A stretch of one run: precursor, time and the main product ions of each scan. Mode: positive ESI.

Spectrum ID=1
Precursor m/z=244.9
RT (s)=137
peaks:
118.3  666
153.2  500
177.9  529
184.0  539
194.9  578
199.0  617
199.9  539
231.4  568
231.9  696
239.9  999

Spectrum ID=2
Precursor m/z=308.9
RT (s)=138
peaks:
134.9  868
214.9  888
223.9  555
263.9  696
269.9  999
281.4  585
290.9  696
292.9  676
297.9  555
300.9  585

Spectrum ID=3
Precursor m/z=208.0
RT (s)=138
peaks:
121.0  357
167.0  919
175.0  549
177.1  364
184.0  562
185.0  999
185.9  364
187.0  364
188.0  384
195.5  490

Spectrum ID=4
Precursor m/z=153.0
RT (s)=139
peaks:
110.0  420
112.0  369
116.7  269
116.9  999
120.9  453
128.0  613
134.9  344
135.9  395
150.0  395
153.0  378

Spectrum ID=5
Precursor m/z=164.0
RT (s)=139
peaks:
107.0  337
116.0  400
126.0  481
132.5  362
134.0  575
134.5  356
138.0  343
143.0  999
146.9  375
164.0  381

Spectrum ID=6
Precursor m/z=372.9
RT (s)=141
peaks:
293.4  270
318.9  367
329.9  256
330.9  279
336.9  928
349.9  318
351.9  340
354.9  999
355.9  526
372.9  265

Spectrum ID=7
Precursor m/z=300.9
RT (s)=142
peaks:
123.6  755
170.7  778
200.9  697
224.9  767
232.0  686
248.5  639
248.9  743
251.9  732
258.9  999
260.9  697

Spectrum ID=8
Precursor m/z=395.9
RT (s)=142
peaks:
260.9  652
261.0  706
272.9  999
291.0  652
324.4  662
354.9  706
356.6  717
367.9  684
377.4  684
377.9  640

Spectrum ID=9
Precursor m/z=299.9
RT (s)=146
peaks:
158.9  486
186.9  541
224.9  616
232.9  486
251.9  486
257.4  523
258.9  999
269.9  821
282.9  672
288.9  514

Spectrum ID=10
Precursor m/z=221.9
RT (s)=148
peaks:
153.0  532
180.9  999
191.9  475
193.8  516
197.9  500
199.0  631
199.5  483
199.9  475
210.0  475
217.0  712

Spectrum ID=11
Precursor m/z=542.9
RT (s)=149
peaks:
359.9  453
366.8  439
368.9  531
392.8  510
428.8  602
446.9  673
462.1  453
498.5  999
510.0  524
519.0  489

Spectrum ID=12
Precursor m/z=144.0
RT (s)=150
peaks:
98.0  430
107.0  335
108.0  460
112.0  260
116.0  238
116.9  309
122.0  302
125.0  701
134.0  999
134.5  226

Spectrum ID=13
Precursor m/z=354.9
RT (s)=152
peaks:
212.9  999
220.8  684
243.0  684
248.9  977
249.9  662
289.9  652
296.9  706
331.4  793
334.4  673
354.9  684

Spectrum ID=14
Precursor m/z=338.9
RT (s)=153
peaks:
269.9  568
281.9  744
291.0  676
291.4  930
292.9  578
299.9  705
301.9  568
313.9  725
329.9  999
329.9  588

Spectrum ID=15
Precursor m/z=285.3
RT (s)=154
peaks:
167.0  475
191.9  991
207.9  508
216.4  532
234.9  655
235.0  999
239.9  500
244.9  524
264.9  647
268.9  540

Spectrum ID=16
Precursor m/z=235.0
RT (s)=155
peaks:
152.9  291
153.7  234
180.9  298
194.9  250
198.9  633
201.4  213
208.9  335
214.1  224
216.9  908
235.0  999

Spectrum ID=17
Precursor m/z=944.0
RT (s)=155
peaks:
326.2  244
435.6  303
494.2  250
693.4  291
823.2  291
868.3  333
894.8  333
901.9  309
924.8  250
944.0  999

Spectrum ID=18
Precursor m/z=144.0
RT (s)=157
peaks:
98.0  303
102.0  360
104.0  410
107.5  532
108.0  319
125.0  508
133.0  311
134.0  999
134.2  319
139.0  319

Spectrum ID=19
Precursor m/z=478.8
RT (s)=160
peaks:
313.2  698
400.7  698
401.7  999
402.2  786
426.3  521
444.7  514
448.9  514
473.4  500
475.7  500
476.3  676

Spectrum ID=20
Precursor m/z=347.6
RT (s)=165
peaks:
209.8  639
243.1  999
250.2  879
294.8  629
317.9  689
319.0  619
332.4  599
333.4  729
336.8  599
340.1  659

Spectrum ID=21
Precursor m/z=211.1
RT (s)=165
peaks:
114.1  154
125.0  212
138.1  234
143.0  190
144.0  124
167.0  157
176.0  161
181.5  130
188.0  130
211.1  999

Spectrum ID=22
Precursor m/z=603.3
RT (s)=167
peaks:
230.2  812
337.2  614
414.2  635
429.7  603
433.2  999
451.2  677
491.2  759
493.2  708
572.8  624
600.3  718

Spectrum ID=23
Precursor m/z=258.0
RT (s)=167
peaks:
192.9  340
195.1  314
198.9  350
212.9  523
224.0  309
230.9  340
235.0  999
236.0  403
237.0  460
258.0  361

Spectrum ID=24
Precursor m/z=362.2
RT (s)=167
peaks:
202.1  289
266.9  294
279.1  294
279.4  333
282.9  441
291.7  284
291.9  289
317.9  294
333.4  294
362.2  999

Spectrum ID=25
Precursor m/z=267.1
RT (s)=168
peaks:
105.6  328
132.1  312
190.9  297
200.9  302
201.3  333
211.0  297
213.6  317
258.9  323
265.1  317
267.1  999

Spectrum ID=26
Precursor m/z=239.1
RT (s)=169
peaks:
102.9  115
134.9  181
144.0  111
155.9  175
180.2  121
193.8  131
195.9  109
208.1  125
217.6  115
239.1  999

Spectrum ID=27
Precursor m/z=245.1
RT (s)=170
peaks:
120.1  530
153.1  352
154.1  348
165.0  259
167.5  271
182.6  271
185.0  332
213.0  263
241.4  259
245.1  999

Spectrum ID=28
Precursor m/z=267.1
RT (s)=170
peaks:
171.1  756
220.9  878
221.9  837
225.0  837
235.0  729
236.1  729
236.1  729
242.0  756
252.0  810
265.2  999

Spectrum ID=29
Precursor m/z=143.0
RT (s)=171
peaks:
102.0  250
104.0  384
107.0  256
116.0  679
128.6  391
132.0  256
134.0  999
134.9  256
141.0  275
143.0  211

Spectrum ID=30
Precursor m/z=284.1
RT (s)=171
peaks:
130.1  999
230.9  491
234.9  672
245.0  434
251.9  442
263.9  491
267.1  434
269.9  761
270.4  532
270.9  516

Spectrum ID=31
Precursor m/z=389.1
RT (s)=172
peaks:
170.1  593
318.9  968
328.9  999
346.9  822
350.9  614
355.0  614
364.9  603
365.9  562
382.9  593
389.2  572

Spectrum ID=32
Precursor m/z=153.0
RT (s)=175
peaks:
98.0  395
114.0  306
116.0  268
116.3  298
128.0  343
134.9  537
136.9  216
142.0  313
153.0  999
153.1  365

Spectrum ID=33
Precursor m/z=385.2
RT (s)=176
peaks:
270.4  192
273.1  164
307.6  164
310.4  164
324.9  170
330.6  170
341.9  178
345.9  181
364.9  186
385.2  999

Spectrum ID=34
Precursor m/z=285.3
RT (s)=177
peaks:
162.5  555
197.4  575
206.9  525
214.5  515
215.9  555
232.9  717
246.1  525
251.9  596
259.4  555
260.9  999

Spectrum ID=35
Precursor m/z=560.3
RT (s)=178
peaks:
211.0  111
296.4  127
419.3  111
423.1  116
484.6  129
495.6  127
535.8  127
554.7  113
558.2  180
560.3  999

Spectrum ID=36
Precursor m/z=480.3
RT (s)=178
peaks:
185.1  999
218.1  519
250.9  500
261.6  500
349.5  558
371.9  627
392.1  539
418.6  529
427.9  509
447.8  568

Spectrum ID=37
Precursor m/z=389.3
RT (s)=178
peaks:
105.0  298
205.1  619
206.1  283
263.9  307
300.9  375
316.6  283
329.9  428
354.9  288
387.2  303
389.3  999

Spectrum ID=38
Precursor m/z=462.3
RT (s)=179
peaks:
175.9  423
335.2  600
342.7  362
370.2  423
397.6  349
410.3  797
414.6  362
417.3  343
428.3  478
446.3  999

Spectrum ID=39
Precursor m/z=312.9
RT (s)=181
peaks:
179.0  282
248.9  256
258.9  397
276.9  461
291.9  256
294.9  999
295.9  397
296.9  346
308.9  282
312.9  384

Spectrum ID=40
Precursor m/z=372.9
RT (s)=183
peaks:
272.6  512
278.1  503
283.4  464
315.8  551
330.9  471
333.1  543
338.9  440
346.9  583
354.9  999
372.9  488

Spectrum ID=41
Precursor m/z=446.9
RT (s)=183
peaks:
209.1  684
335.2  477
337.6  495
355.5  486
385.2  531
394.9  477
398.7  495
409.6  540
412.3  999
430.3  891

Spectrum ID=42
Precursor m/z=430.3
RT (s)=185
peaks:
220.3  377
331.4  359
345.6  359
347.5  359
354.9  377
372.7  383
397.8  377
412.3  658
414.8  413
430.3  999

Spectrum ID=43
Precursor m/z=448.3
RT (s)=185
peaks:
97.1  627
337.3  957
338.3  988
375.3  627
376.9  744
379.1  680
388.2  606
412.3  744
413.3  999
414.9  617

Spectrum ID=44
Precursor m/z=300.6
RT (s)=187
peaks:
180.6  298
225.6  330
234.9  366
251.9  340
261.6  999
262.1  335
267.4  330
269.6  309
269.9  314
281.3  314

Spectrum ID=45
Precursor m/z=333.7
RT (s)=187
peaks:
224.9  549
251.9  549
252.6  621
276.9  981
290.9  999
294.9  549
294.9  522
295.1  522
312.9  738
317.9  549

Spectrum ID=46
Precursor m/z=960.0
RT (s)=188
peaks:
670.0  219
762.2  156
793.0  190
848.6  150
880.6  137
886.9  175
900.0  147
960.0  999
960.1  228
960.1  194

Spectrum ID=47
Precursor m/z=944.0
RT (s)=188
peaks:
539.3  354
591.4  395
729.0  290
743.6  354
781.4  370
789.7  516
798.7  298
802.0  274
852.8  379
944.0  999

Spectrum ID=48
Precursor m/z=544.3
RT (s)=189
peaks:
330.5  224
338.9  186
372.8  196
424.5  190
446.9  311
467.8  190
482.2  217
507.5  261
524.3  362
544.3  999

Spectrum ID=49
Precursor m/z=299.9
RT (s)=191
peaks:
185.6  633
212.9  621
226.0  611
230.9  999
274.4  655
279.4  611
282.3  599
286.4  621
286.9  710
295.9  788

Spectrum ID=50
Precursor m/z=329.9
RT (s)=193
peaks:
193.9  371
254.0  522
264.9  379
286.1  439
289.9  492
290.9  999
296.9  424
297.4  386
308.4  379
329.9  454

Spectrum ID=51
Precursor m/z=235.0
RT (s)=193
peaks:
144.5  195
191.9  215
196.5  195
198.9  304
200.9  180
207.0  180
210.0  189
216.9  365
235.0  999
235.1  206

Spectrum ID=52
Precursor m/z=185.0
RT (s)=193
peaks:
116.0  361
134.0  999
134.5  495
136.5  319
143.0  928
144.0  390
157.0  609
167.0  380
173.0  328
185.0  519

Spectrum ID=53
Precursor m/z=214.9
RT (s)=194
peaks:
136.0  540
143.0  591
146.0  662
155.9  632
173.0  642
186.1  693
191.9  999
194.9  560
201.0  530
203.0  622

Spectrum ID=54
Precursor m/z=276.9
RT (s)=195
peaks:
180.9  357
194.9  285
198.9  657
199.0  292
216.9  465
235.0  999
236.0  256
237.0  278
253.0  444
258.0  256

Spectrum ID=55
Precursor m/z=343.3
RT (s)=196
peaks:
191.0  266
219.4  241
240.2  999
241.2  258
273.1  225
292.0  279
313.2  283
313.6  304
322.9  258
341.3  329

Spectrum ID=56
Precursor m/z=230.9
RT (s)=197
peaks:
156.9  733
164.9  584
185.0  563
188.1  574
191.9  574
201.0  839
205.9  627
209.0  744
215.1  563
229.1  999

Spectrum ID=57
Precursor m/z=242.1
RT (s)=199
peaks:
176.6  225
205.9  221
206.1  281
215.6  228
224.1  835
224.6  382
230.9  370
231.4  344
233.1  999
242.1  999

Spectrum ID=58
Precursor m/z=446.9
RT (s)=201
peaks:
187.1  226
264.2  201
282.9  282
318.9  201
320.9  210
350.9  258
366.6  234
387.4  205
403.2  205
414.3  999

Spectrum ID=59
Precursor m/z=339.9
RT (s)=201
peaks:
170.1  525
237.2  505
244.5  546
250.9  721
252.9  536
283.6  505
292.6  999
302.6  639
306.9  649
317.3  566

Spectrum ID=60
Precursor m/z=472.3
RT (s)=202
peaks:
185.0  158
367.8  187
368.3  164
383.5  166
403.5  164
416.8  199
422.6  170
423.5  164
472.3  190
472.3  999

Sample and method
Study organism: Montastraea annularis
Acquired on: maXis
Sample: method: maXis
Project: M annularis microbial community isolates
Accession: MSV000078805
